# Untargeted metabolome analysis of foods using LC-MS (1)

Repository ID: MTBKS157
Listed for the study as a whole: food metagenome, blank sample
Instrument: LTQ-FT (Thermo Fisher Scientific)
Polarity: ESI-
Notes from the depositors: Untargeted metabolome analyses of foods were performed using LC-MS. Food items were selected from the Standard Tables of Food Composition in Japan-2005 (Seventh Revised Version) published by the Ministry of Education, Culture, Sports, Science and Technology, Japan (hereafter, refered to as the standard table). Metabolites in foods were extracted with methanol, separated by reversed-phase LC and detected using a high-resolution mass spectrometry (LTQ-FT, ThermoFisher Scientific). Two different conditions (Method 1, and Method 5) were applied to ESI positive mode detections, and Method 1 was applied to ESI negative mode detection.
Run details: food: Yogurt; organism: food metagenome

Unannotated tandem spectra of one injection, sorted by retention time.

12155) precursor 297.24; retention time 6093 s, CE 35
m/z           Intensität
---------------------------
253.260       1.00
279.270       0.10
182.992       0.09
183.994       0.05

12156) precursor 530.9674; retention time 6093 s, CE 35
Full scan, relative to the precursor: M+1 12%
m/z           Intensität
---------------------------
280.977       1.00
331.140       0.78
381.159       0.47
512.409       0.39
494.349       0.33
513.294       0.31
169.028       0.21
477.386       0.16
282.110       0.15
495.361       0.14
503.562       0.14
484.480       0.12
231.081       0.10
269.170       0.10
486.775       0.09
489.205       0.07
459.407       0.07
243.046       0.07

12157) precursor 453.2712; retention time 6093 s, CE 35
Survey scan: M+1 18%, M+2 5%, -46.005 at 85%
m/z           Intensität
---------------------------
408.369       1.00
407.353       0.76
435.190       0.08
436.158       0.08
200.882       0.03

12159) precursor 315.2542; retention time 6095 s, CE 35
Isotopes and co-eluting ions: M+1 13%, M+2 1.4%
m/z           Intensität
---------------------------
253.243       1.00
297.273       0.64

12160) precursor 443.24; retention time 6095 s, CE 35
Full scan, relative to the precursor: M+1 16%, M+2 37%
m/z           Intensität
---------------------------
387.387       1.00
353.352       0.45
407.416       0.34
425.379       0.34
389.359       0.24
337.319       0.23
371.196       0.12
424.682       0.12
415.488       0.10
355.180       0.09
186.942       0.07
335.342       0.06
179.141       0.05
225.113       0.05
311.120       0.05
201.018       0.04
341.245       0.04
374.242       0.03

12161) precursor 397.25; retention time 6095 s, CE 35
m/z           Intensität
---------------------------
325.371       1.00
343.414       0.84
379.409       0.50
353.245       0.43
335.226       0.27
339.323       0.16
352.244       0.10
309.134       0.06
350.223       0.05
355.130       0.04
323.379       0.04
337.127       0.04
359.396       0.03
184.024       0.03
292.285       0.03
134.874       0.03
360.952       0.03
313.288       0.02

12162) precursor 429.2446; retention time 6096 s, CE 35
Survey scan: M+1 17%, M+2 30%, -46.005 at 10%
m/z           Intensität
---------------------------
339.389       1.00
411.130       0.70
341.384       0.56
393.321       0.22
368.845       0.12
357.409       0.12
401.096       0.09
349.390       0.08
368.073       0.06
177.114       0.06
343.292       0.06
218.037       0.06
355.116       0.06
321.339       0.05
179.200       0.04
143.886       0.04
397.166       0.04
228.812       0.04

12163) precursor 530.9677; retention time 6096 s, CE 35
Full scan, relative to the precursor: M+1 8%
m/z           Intensität
---------------------------
280.911       1.00
331.098       0.96
513.427       0.38
512.265       0.32
496.178       0.28
381.129       0.26
495.069       0.20
269.206       0.19
494.129       0.16
447.142       0.15
462.484       0.15
373.010       0.14
187.015       0.13
486.497       0.13
168.988       0.12
475.482       0.12
515.241       0.11
469.522       0.10

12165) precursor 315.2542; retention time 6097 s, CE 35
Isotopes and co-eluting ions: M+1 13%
m/z           Intensität
---------------------------
253.264       1.00
297.358       0.70

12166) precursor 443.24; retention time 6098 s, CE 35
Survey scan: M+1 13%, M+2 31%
m/z           Intensität
---------------------------
387.428       1.00
425.328       0.66
389.323       0.32
407.399       0.30
353.313       0.28
335.212       0.19
399.421       0.13
337.016       0.12
388.356       0.10
424.694       0.09
381.262       0.08
365.337       0.08
355.215       0.07
382.705       0.07
277.238       0.06
287.326       0.06
237.052       0.05
398.681       0.05

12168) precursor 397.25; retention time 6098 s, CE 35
m/z           Intensität
---------------------------
343.418       1.00
325.387       0.64
379.241       0.48
335.275       0.35
317.215       0.29
353.396       0.25
339.265       0.22
337.347       0.11
361.148       0.08
307.944       0.07
299.203       0.06
213.132       0.05
150.864       0.05
352.707       0.05
280.965       0.04
301.364       0.03
265.251       0.03
315.323       0.02

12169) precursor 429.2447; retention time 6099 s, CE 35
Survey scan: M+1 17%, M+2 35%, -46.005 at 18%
m/z           Intensität
---------------------------
339.385       1.00
341.310       0.92
411.369       0.91
357.348       0.64
385.085       0.26
410.689       0.25
375.208       0.24
393.231       0.16
325.363       0.13
179.092       0.12
343.180       0.12
323.302       0.11
232.208       0.11
384.235       0.10
366.336       0.09
310.957       0.07
413.472       0.07
146.920       0.07

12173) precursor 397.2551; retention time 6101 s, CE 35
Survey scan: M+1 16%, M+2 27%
m/z           Intensität
---------------------------
343.311       1.00
325.292       0.71
379.378       0.51
317.277       0.25
353.321       0.22
339.241       0.13
337.222       0.10
361.409       0.07
309.335       0.06
311.671       0.05
319.245       0.05
371.315       0.05
351.302       0.04
251.258       0.04
352.241       0.04
299.154       0.03
267.259       0.02
377.080       0.02

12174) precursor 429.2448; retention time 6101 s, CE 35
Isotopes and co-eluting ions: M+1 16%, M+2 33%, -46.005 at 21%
m/z           Intensität
---------------------------
341.250       1.00
339.371       0.70
411.309       0.56
371.395       0.20
393.226       0.17
263.151       0.17
385.373       0.15
357.390       0.13
369.344       0.12
414.372       0.12
321.113       0.10
413.242       0.09
410.282       0.09
323.382       0.09
355.320       0.09
387.438       0.08
368.183       0.07
327.392       0.07

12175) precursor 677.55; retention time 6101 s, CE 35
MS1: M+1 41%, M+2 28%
m/z           Intensität
---------------------------
659.576       1.00
613.153       0.61
615.793       0.58
633.636       0.47
593.204       0.31
641.344       0.26
403.470       0.19
343.333       0.19
591.900       0.17
299.271       0.15
675.444       0.14
245.110       0.14
589.333       0.14
597.372       0.13
586.185       0.10
285.204       0.10
639.484       0.10
594.634       0.08

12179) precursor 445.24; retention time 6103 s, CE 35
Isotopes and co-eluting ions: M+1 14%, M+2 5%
m/z           Intensität
---------------------------
388.347       1.00
353.391       0.61
409.431       0.59
407.227       0.56
401.404       0.52
387.460       0.51
354.365       0.50
381.161       0.50
417.353       0.44
427.473       0.32
357.375       0.30
335.417       0.26
355.404       0.26
416.171       0.22
371.213       0.21
400.344       0.19
315.083       0.18
337.379       0.17

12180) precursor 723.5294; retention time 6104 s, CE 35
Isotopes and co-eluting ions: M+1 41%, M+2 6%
m/z           Intensität
---------------------------
315.192       1.00
387.472       0.84
253.128       0.71
705.247       0.65
680.844       0.55
678.642       0.46
316.039       0.45
706.771       0.43
705.907       0.38
670.439       0.37
403.262       0.30
415.467       0.28
298.285       0.28
664.707       0.28
663.736       0.24
669.731       0.23
312.078       0.20
665.566       0.18

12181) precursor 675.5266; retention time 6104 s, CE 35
m/z           Intensität
---------------------------
615.714       1.00
659.296       0.74
339.389       0.68
623.440       0.59
613.176       0.58
641.369       0.53
633.544       0.52
597.568       0.38
609.407       0.31
593.151       0.29
631.589       0.28
660.301       0.24
517.540       0.21
614.678       0.19
558.617       0.16
596.840       0.16
587.211       0.16
642.145       0.16

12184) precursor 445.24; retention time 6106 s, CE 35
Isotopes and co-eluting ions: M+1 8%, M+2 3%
m/z           Intensität
---------------------------
427.450       1.00
389.364       0.91
353.315       0.75
401.304       0.74
380.967       0.70
407.401       0.66
400.350       0.44
408.355       0.35
399.236       0.32
388.265       0.30
357.195       0.28
383.342       0.24
390.289       0.23
371.093       0.20
385.236       0.20
355.337       0.19
361.356       0.15
429.321       0.15

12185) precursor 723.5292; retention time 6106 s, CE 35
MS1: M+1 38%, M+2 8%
m/z           Intensität
---------------------------
315.230       1.00
253.245       0.90
705.687       0.68
680.364       0.23
315.999       0.22
652.424       0.20
297.290       0.19
706.548       0.19
633.773       0.18
387.404       0.18
663.137       0.18
651.698       0.17
705.083       0.14
507.286       0.14
388.283       0.14
653.151       0.12
521.590       0.11
371.237       0.10

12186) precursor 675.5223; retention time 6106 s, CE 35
m/z           Intensität
---------------------------
659.486       1.00
593.180       0.41
613.062       0.40
619.621       0.27
615.570       0.26
631.287       0.24
603.921       0.22
641.540       0.19
420.232       0.19
632.037       0.18
639.597       0.18
661.125       0.15
588.917       0.14
583.580       0.13
633.515       0.13
590.819       0.13
623.085       0.12
617.922       0.12

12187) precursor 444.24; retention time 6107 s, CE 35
m/z           Intensität
---------------------------
387.446       1.00
388.400       0.68
425.358       0.60
389.393       0.45
407.474       0.18
354.262       0.15
399.438       0.15
390.309       0.13
426.283       0.09
353.265       0.08
187.106       0.08
385.166       0.07
400.366       0.06
205.019       0.06
367.333       0.06
286.202       0.05
337.344       0.04
232.914       0.04

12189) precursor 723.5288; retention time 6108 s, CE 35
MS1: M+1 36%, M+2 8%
m/z           Intensität
---------------------------
315.205       1.00
705.503       0.65
687.262       0.47
387.288       0.35
339.156       0.32
633.607       0.31
651.633       0.29
679.332       0.28
663.748       0.24
704.585       0.23
296.992       0.22
665.841       0.21
485.593       0.19
706.509       0.19
648.935       0.19
405.335       0.16
325.211       0.15
551.476       0.14

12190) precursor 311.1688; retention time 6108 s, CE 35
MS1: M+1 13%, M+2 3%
m/z           Intensität
---------------------------
182.986       1.00
183.969       0.15
197.069       0.13
198.015       0.08
293.290       0.08
267.180       0.06
247.171       0.05
170.012       0.05
239.230       0.04
225.061       0.04
211.980       0.03
253.317       0.03

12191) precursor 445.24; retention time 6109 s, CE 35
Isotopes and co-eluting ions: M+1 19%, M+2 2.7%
m/z           Intensität
---------------------------
389.310       1.00
427.334       0.78
388.454       0.74
353.343       0.61
381.237       0.48
426.481       0.36
337.715       0.35
401.268       0.33
408.254       0.33
407.182       0.28
354.326       0.28
355.423       0.27
409.169       0.25
400.274       0.21
387.435       0.20
403.407       0.19
414.696       0.18
391.457       0.15

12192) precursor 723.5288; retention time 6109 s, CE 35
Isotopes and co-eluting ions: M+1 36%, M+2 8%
m/z           Intensität
---------------------------
315.217       1.00
705.504       0.68
253.262       0.62
706.489       0.52
387.361       0.45
297.164       0.42
665.684       0.32
669.592       0.29
649.912       0.29
316.329       0.27
398.079       0.22
664.035       0.20
632.199       0.20
617.341       0.19
472.529       0.19
369.835       0.19
374.187       0.18
651.571       0.17

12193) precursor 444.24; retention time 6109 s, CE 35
m/z           Intensität
---------------------------
387.436       1.00
425.727       0.41
388.845       0.41
407.430       0.34
354.418       0.26
353.379       0.24
408.347       0.18
383.454       0.12
385.312       0.12
400.326       0.11
424.937       0.11
371.369       0.10
398.352       0.10
415.145       0.09
360.354       0.08
242.301       0.08
325.368       0.07
357.140       0.07

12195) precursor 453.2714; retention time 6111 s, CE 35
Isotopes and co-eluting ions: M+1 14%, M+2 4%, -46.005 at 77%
m/z           Intensität
---------------------------
407.361       1.00
435.036       0.07

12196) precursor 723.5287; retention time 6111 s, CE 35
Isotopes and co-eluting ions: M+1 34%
m/z           Intensität
---------------------------
315.123       1.00
253.225       0.99
387.389       0.76
705.675       0.45
651.368       0.44
678.752       0.43
704.558       0.43
687.389       0.33
677.642       0.26
687.992       0.25
611.310       0.16
650.373       0.15
577.638       0.15
693.507       0.14
551.592       0.13
472.339       0.12
664.014       0.12
645.546       0.11

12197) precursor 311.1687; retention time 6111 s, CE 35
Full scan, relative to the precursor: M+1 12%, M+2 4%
m/z           Intensität
---------------------------
182.940       1.00
183.976       0.15
196.948       0.14
293.311       0.07
247.287       0.07
170.079       0.06
198.091       0.06
212.066       0.03
249.276       0.03
253.145       0.03
239.150       0.03
225.033       0.03

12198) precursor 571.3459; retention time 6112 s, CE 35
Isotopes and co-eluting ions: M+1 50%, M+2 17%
m/z           Intensität
---------------------------
519.457       1.00
555.566       0.03
458.327       0.03

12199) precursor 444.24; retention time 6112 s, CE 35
m/z           Intensität
---------------------------
387.428       1.00
388.289       0.37
389.404       0.34
426.389       0.18
390.389       0.17
407.322       0.16
408.186       0.13
335.207       0.10
229.031       0.09
352.812       0.09
160.966       0.08
381.310       0.08
392.137       0.07
359.825       0.07
355.082       0.07
384.083       0.07
415.503       0.06
397.243       0.06

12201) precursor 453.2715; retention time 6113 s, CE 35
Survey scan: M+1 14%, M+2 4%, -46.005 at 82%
m/z           Intensität
---------------------------
407.369       1.00
435.256       0.05

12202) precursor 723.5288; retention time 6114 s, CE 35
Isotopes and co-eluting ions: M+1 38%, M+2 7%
m/z           Intensität
---------------------------
705.666       1.00
253.270       0.99
315.044       0.74
679.021       0.60
704.835       0.52
663.811       0.50
662.760       0.45
687.628       0.32
651.471       0.31
707.517       0.20
686.867       0.17
395.374       0.15
644.715       0.13
648.045       0.12
693.509       0.12
665.713       0.11
465.472       0.10
677.298       0.10

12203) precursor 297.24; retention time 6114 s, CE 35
m/z           Intensität
---------------------------
253.263       1.00
279.233       0.05
182.987       0.05
183.973       0.05

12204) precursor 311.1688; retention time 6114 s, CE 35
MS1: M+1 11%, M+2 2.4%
m/z           Intensität
---------------------------
182.976       1.00
196.983       0.16
184.022       0.16
293.201       0.09
198.120       0.08
267.206       0.07
239.017       0.05
170.009       0.04
249.237       0.03
212.110       0.02

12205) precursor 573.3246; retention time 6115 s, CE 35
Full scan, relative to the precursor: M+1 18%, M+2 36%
m/z           Intensität
---------------------------
519.544       1.00
555.507       0.04

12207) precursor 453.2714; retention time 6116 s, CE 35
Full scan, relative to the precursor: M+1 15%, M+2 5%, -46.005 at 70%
m/z           Intensität
---------------------------
407.381       1.00
435.356       0.04

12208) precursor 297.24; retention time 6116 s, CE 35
m/z           Intensität
---------------------------
253.268       1.00
183.008       0.08
279.300       0.07
184.026       0.05

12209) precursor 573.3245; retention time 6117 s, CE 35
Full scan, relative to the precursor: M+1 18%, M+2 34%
m/z           Intensität
---------------------------
519.469       1.00
535.303       0.04

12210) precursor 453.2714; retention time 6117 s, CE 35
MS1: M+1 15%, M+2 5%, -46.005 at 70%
m/z           Intensität
---------------------------
408.368       1.00
407.328       0.77
435.306       0.09
436.194       0.07
200.910       0.04

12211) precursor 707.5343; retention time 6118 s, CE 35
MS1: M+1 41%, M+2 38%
m/z           Intensität
---------------------------
653.331       1.00
689.658       0.47
644.785       0.39
661.334       0.34
663.914       0.32
688.746       0.26
647.679       0.25
671.239       0.24
690.679       0.24
365.363       0.21
622.596       0.19
643.667       0.17
389.442       0.15
649.863       0.14
635.711       0.14
673.596       0.14
645.816       0.12
377.349       0.11

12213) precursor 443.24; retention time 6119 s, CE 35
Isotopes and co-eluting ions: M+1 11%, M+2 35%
m/z           Intensität
---------------------------
387.428       1.00
353.329       0.93
407.417       0.59
425.429       0.54
424.449       0.42
389.436       0.36
355.005       0.35
335.163       0.33
399.372       0.30
339.202       0.16
277.301       0.15
337.384       0.13
321.031       0.13
195.228       0.12
295.683       0.12
259.253       0.12
397.360       0.12
301.276       0.11

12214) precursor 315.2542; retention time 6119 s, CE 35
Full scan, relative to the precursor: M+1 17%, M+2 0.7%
m/z           Intensität
---------------------------
253.245       1.00
297.270       0.70

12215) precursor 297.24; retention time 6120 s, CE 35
m/z           Intensität
---------------------------
253.258       1.00
182.949       0.11
183.966       0.09
279.236       0.09

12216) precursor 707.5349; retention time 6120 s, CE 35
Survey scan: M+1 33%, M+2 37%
m/z           Intensität
---------------------------
299.355       1.00
689.693       0.44
653.417       0.34
688.796       0.15
644.839       0.14
647.573       0.10
633.918       0.09
671.436       0.08
627.260       0.07
661.322       0.06
602.464       0.06
664.087       0.06
603.587       0.06
649.908       0.06
461.325       0.05
297.866       0.05
670.685       0.04
645.591       0.04

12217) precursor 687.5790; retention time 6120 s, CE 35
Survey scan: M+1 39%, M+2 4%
m/z           Intensität
---------------------------
641.792       1.00
643.549       0.03
625.801       0.03
613.097       0.02

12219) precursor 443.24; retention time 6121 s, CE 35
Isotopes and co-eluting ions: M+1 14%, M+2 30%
m/z           Intensität
---------------------------
387.431       1.00
353.328       1.00
425.497       0.41
388.381       0.37
335.347       0.32
389.428       0.32
355.214       0.29
277.348       0.29
383.460       0.22
424.271       0.19
424.893       0.16
255.207       0.14
301.183       0.14
299.201       0.14
397.366       0.14
385.269       0.13
398.362       0.11
367.166       0.10

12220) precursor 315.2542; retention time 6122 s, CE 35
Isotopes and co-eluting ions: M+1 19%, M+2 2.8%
m/z           Intensität
---------------------------
297.278       1.00
270.784       0.03

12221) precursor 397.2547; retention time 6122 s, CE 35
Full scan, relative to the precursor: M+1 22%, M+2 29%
m/z           Intensität
---------------------------
325.321       1.00
335.352       0.74
379.380       0.49
339.258       0.36
353.272       0.20
323.183       0.18
378.727       0.17
317.394       0.17
312.330       0.13
380.205       0.08
334.650       0.07
361.178       0.07
313.352       0.06
375.265       0.05
369.110       0.05
279.905       0.04
158.898       0.04
267.249       0.03

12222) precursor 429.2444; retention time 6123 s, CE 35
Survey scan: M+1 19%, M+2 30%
m/z           Intensität
---------------------------
339.418       1.00
341.307       0.83
411.382       0.45
343.361       0.29
385.330       0.19
393.254       0.18
410.659       0.18
349.291       0.17
143.832       0.14
357.282       0.13
367.222       0.12
391.313       0.11
401.206       0.10
345.379       0.09
353.690       0.07
325.264       0.07
371.331       0.06
299.359       0.05

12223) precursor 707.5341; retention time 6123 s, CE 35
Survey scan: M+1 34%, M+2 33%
m/z           Intensität
---------------------------
299.296       1.00
653.388       0.34
671.095       0.29
661.580       0.19
689.717       0.19
688.873       0.13
649.377       0.13
651.536       0.10
647.617       0.08
663.833       0.08
407.246       0.07
367.207       0.07
519.601       0.05
585.626       0.05
623.144       0.05
645.308       0.05
455.558       0.05
451.066       0.05

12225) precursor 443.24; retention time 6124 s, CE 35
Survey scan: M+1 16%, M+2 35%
m/z           Intensität
---------------------------
387.462       1.00
425.395       0.54
407.338       0.48
399.460       0.31
353.267       0.29
383.418       0.26
337.229       0.24
389.378       0.21
401.343       0.17
388.441       0.13
420.816       0.11
335.293       0.11
382.387       0.10
355.284       0.09
295.110       0.09
173.154       0.08
255.296       0.08
283.341       0.07

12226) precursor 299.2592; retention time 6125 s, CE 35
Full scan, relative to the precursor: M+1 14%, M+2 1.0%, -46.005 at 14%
m/z           Intensität
---------------------------
253.246       1.00
254.290       0.70
281.315       0.54
255.306       0.49
283.203       0.21
236.993       0.12
239.114       0.11
267.118       0.05
263.018       0.05
183.132       0.04
256.219       0.03
227.161       0.03
264.125       0.03
185.090       0.03
223.216       0.03
205.188       0.03
185.918       0.03
144.085       0.02

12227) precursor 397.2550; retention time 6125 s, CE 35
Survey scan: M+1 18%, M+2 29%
m/z           Intensität
---------------------------
343.319       1.00
325.386       0.71
379.141       0.39
335.224       0.35
353.314       0.24
351.419       0.10
380.094       0.10
327.148       0.09
358.936       0.05
251.201       0.05
323.402       0.05
361.144       0.04
249.244       0.04
311.187       0.04
167.181       0.03
265.107       0.03
309.321       0.03
299.337       0.03

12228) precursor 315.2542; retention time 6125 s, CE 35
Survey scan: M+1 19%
m/z           Intensität
---------------------------
297.238       1.00
255.295       0.05
268.205       0.03
269.235       0.03

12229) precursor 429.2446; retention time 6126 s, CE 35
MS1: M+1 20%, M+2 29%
m/z           Intensität
---------------------------
339.385       1.00
341.312       0.76
411.466       0.40
385.447       0.40
243.185       0.18
338.767       0.18
179.117       0.16
281.308       0.13
366.874       0.10
393.237       0.10
355.409       0.10
337.165       0.10
413.141       0.08
357.912       0.07
345.087       0.06
255.182       0.06
315.281       0.05
387.386       0.05

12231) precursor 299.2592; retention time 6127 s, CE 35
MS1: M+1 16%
m/z           Intensität
---------------------------
253.243       1.00
254.303       0.85
281.195       0.74
255.243       0.37
283.072       0.16
239.272       0.15
184.999       0.15
280.259       0.14
237.272       0.10
240.920       0.09
184.048       0.07
185.978       0.06
271.165       0.06
183.061       0.05
219.198       0.04
197.018       0.03
92.903        0.03
282.313       0.02

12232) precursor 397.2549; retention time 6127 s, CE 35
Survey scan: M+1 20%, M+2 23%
m/z           Intensität
---------------------------
343.390       1.00
325.345       0.70
379.353       0.35
335.357       0.32
339.410       0.27
353.270       0.18
317.322       0.11
361.261       0.09
309.295       0.08
337.308       0.06
300.335       0.04
381.375       0.04
312.385       0.04
313.371       0.03
255.278       0.03
354.126       0.03
321.222       0.02
275.057       0.02

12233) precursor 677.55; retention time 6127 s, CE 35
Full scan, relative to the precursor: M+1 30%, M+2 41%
m/z           Intensität
---------------------------
659.706       1.00
613.150       0.40
641.480       0.33
623.455       0.31
548.909       0.28
593.061       0.25
615.709       0.25
633.580       0.23
369.071       0.21
660.934       0.20
605.849       0.17
269.244       0.13
425.105       0.11
608.635       0.10
640.526       0.10
485.331       0.09
603.293       0.09
658.368       0.09

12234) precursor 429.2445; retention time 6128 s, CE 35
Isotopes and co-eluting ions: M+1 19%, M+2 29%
m/z           Intensität
---------------------------
339.226       1.00
357.099       0.50
411.351       0.46
343.327       0.28
410.283       0.21
385.422       0.19
393.242       0.18
179.029       0.15
263.281       0.11
353.402       0.11
371.313       0.11
401.413       0.10
313.236       0.10
323.335       0.08
388.437       0.08
337.187       0.08
325.324       0.08
354.799       0.07

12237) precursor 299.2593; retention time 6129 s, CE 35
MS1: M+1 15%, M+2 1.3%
m/z           Intensität
---------------------------
253.293       1.00
254.287       0.76
184.960       0.20
255.254       0.20
280.078       0.18
282.984       0.16
237.235       0.16
263.189       0.12
239.055       0.11
227.163       0.11
271.213       0.03
87.035        0.03
183.865       0.03
183.091       0.03
186.012       0.03
123.135       0.03
264.268       0.03
256.010       0.02

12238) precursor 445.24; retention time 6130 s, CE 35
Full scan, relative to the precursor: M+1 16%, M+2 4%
m/z           Intensität
---------------------------
401.341       1.00
427.253       0.45
389.374       0.40
388.387       0.35
353.330       0.34
426.448       0.33
339.415       0.23
441.342       0.21
381.282       0.19
385.451       0.16
347.242       0.12
398.209       0.12
409.358       0.12
354.318       0.11
408.413       0.10
437.186       0.10
225.228       0.09
301.270       0.08

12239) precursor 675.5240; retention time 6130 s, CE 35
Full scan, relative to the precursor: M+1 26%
m/z           Intensität
---------------------------
659.798       1.00
612.934       0.85
633.594       0.73
592.975       0.72
615.635       0.62
605.591       0.52
553.718       0.50
395.243       0.40
269.285       0.40
597.822       0.34
427.499       0.31
521.625       0.26
641.491       0.22
591.545       0.21
623.005       0.19
545.281       0.19
435.280       0.19
579.626       0.18

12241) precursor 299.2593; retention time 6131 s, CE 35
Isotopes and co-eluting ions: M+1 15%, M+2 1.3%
m/z           Intensität
---------------------------
253.266       1.00
282.252       0.21
256.237       0.13
284.106       0.12
269.111       0.04
258.168       0.04
225.229       0.04
263.065       0.03
199.158       0.03
201.030       0.02
144.185       0.02

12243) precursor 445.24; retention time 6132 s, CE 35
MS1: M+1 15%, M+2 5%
m/z           Intensität
---------------------------
401.375       1.00
427.348       0.74
353.213       0.57
426.353       0.40
381.156       0.35
388.410       0.33
408.322       0.28
407.360       0.27
409.309       0.25
399.477       0.24
389.392       0.23
271.050       0.19
391.440       0.17
383.184       0.16
417.315       0.15
354.277       0.15
295.207       0.12
361.326       0.11

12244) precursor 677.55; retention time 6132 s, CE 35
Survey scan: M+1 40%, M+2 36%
m/z           Intensität
---------------------------
615.730       1.00
633.057       0.52
641.617       0.51
659.649       0.51
641.009       0.39
631.740       0.35
613.137       0.33
339.365       0.23
593.069       0.20
633.898       0.18
617.620       0.16
616.639       0.15
378.388       0.14
577.449       0.13
658.595       0.13
562.273       0.12
621.483       0.11
627.044       0.10

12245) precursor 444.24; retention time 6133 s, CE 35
m/z           Intensität
---------------------------
387.341       1.00
388.447       0.48
399.359       0.41
425.320       0.36
426.480       0.31
389.379       0.24
407.151       0.23
353.163       0.21
408.189       0.20
390.307       0.18
241.226       0.11
337.393       0.10
345.314       0.10
401.276       0.10
219.186       0.09
260.258       0.09
289.264       0.08
178.926       0.07

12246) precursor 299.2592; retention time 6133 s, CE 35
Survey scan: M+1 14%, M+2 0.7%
m/z           Intensität
---------------------------
253.237       1.00
281.336       0.37
254.316       0.29
282.231       0.13
256.317       0.11
255.258       0.05
185.017       0.05
239.296       0.04
240.245       0.04
228.249       0.03
283.264       0.02
237.259       0.02

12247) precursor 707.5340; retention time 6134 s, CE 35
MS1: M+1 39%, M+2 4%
m/z           Intensität
---------------------------
299.300       1.00
689.754       0.21
654.507       0.20
646.789       0.13
647.802       0.11
650.780       0.11
690.799       0.10
664.495       0.08
645.537       0.07
649.831       0.06
467.279       0.06
465.296       0.05
636.662       0.05
628.970       0.04
605.606       0.04
417.314       0.04
391.360       0.04
634.987       0.04

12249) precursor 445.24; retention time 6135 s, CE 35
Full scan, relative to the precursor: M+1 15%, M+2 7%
m/z           Intensität
---------------------------
401.332       1.00
388.433       0.43
427.399       0.38
399.329       0.22
409.431       0.19
354.345       0.18
389.444       0.17
353.186       0.14
335.317       0.10
385.469       0.09
429.363       0.09
407.323       0.08
390.350       0.08
428.298       0.08
443.297       0.07
341.231       0.07
400.253       0.06
381.006       0.06

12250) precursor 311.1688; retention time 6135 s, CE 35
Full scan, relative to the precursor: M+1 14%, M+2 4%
m/z           Intensität
---------------------------
182.958       1.00
196.999       0.15
184.049       0.13
293.193       0.10
247.292       0.08
198.067       0.07
239.136       0.06
267.138       0.05
170.022       0.04
212.045       0.03
225.059       0.03
240.156       0.02

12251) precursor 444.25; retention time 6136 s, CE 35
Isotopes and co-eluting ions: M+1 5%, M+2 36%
m/z           Intensität
---------------------------
387.428       1.00
425.353       0.52
426.325       0.50
389.435       0.33
407.413       0.29
383.383       0.15
313.266       0.13
408.261       0.12
215.258       0.10
255.212       0.08
398.210       0.07
200.988       0.06
400.343       0.05
339.037       0.05
241.069       0.05
338.209       0.05
372.660       0.05
277.192       0.04

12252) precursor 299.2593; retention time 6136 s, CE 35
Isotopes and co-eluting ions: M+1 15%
m/z           Intensität
---------------------------
253.256       1.00
254.219       0.57
282.324       0.33
283.275       0.11
225.985       0.11
263.165       0.10
228.229       0.08
238.285       0.07
199.902       0.05
284.145       0.04
127.070       0.04
257.188       0.04
285.024       0.03
230.088       0.03
279.284       0.03
186.949       0.02
262.300       0.02
